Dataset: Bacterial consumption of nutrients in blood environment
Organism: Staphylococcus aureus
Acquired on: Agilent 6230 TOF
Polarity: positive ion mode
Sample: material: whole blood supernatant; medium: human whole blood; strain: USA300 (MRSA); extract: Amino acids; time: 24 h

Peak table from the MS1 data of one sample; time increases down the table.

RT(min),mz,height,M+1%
17.75,273.087,9.2e3,-
17.75,281.126,8.4e3,-
17.75,219.138,6.7e3,-
17.75,413.231,6.4e3,-
17.77,115.080,1.2e4,-
17.77,77.508,7.0e3,-
17.79,153.074,9.2e3,-
17.79,142.074,8.7e3,-
17.79,276.092,8.4e3,-
17.80,248.086,1.2e4,-
17.80,381.215,7.6e3,-
17.80,294.015,7.6e3,-
17.80,313.161,7.4e3,-
17.82,56.972,7.8e3,-
17.82,150.571,6.9e3,-
17.82,165.005,6.5e3,-
17.84,295.145,1.4e4,-
17.84,248.081,1.2e4,-
17.84,272.098,9.1e3,-
17.84,113.047,8.2e3,-
17.85,228.099,2.2e4,-
17.85,268.125,8.3e3,-
17.85,115.552,6.4e3,-
17.87,345.016,6.8e3,-
17.89,311.032,1.5e4,-
17.89,329.159,7.0e3,-
17.94,192.102,6.9e3,-
17.95,254.111,7.0e3,-
17.97,322.183,1.6e4,-
17.97,279.100,1.1e4,-
17.97,189.065,6.7e3,-
17.99,127.031,3.1e4,-
17.99,127.068,2.8e4,-
17.99,263.088,1.8e4,-
17.99,200.051,1.2e4,-
17.99,327.076,1.1e4,-
17.99,179.539,7.6e3,-
17.99,216.083,7.2e3,-
18.00,203.062,1.7e4,-
18.00,233.073,1.3e4,-
18.00,212.104,7.7e3,-
18.00,204.029,6.4e3,-
18.02,159.007,1.7e4,-
18.02,315.029,9.3e3,-
18.04,213.108,1.6e4,-
18.04,234.112,1.1e4,-
18.04,142.069,1.1e4,-
18.05,228.098,2.3e4,-
18.05,144.119,1.5e4,-
18.05,115.080,1.2e4,-
18.05,112.553,1.2e4,-
18.05,178.125,8.4e3,-
18.05,240.124,7.4e3,-
18.05,321.028,7.3e3,-
18.07,302.967,7.9e3,-
18.07,254.108,7.1e3,-
18.07,219.137,6.6e3,-
18.09,217.112,1.6e4,-
18.09,171.088,1.5e4,-
18.09,281.126,8.2e3,-
18.10,235.105,1.2e4,-
18.10,189.061,8.2e3,-
18.10,113.048,7.8e3,-
18.10,352.960,6.3e3,-
18.12,278.210,1.8e4,-
18.12,142.072,8.2e3,-
18.12,176.042,7.9e3,-
18.12,254.111,7.8e3,-
18.12,280.161,7.6e3,-
18.12,263.181,6.5e3,-
18.14,335.034,8.8e3,-
18.14,175.029,7.5e3,-
18.15,127.046,3.2e4,-
18.15,223.096,1.7e4,-
18.15,287.093,1.6e4,-
18.15,205.052,1.2e4,-
18.17,172.088,9.5e3,-
18.17,236.120,9.1e3,-
18.19,322.189,1.7e4,-
18.20,159.010,1.7e4,-
18.20,305.114,1.2e4,-
18.20,188.126,9.1e3,-
18.20,104.060,6.8e3,-
18.20,67.522,6.4e3,-
18.22,281.133,8.8e3,-
18.22,316.978,7.5e3,-
18.22,212.104,7.4e3,-
18.22,302.973,7.3e3,-
18.22,321.028,7.0e3,-
18.22,327.143,6.5e3,-
18.24,233.076,1.5e4,-
18.24,142.069,8.1e3,-
18.25,229.054,1.6e4,-
18.25,216.085,8.2e3,-
18.25,266.108,7.6e3,-
18.27,127.069,2.8e4,-
18.27,232.107,1.4e4,-
18.29,305.115,1.3e4,-
18.29,315.026,9.1e3,-
18.29,199.127,9.1e3,-
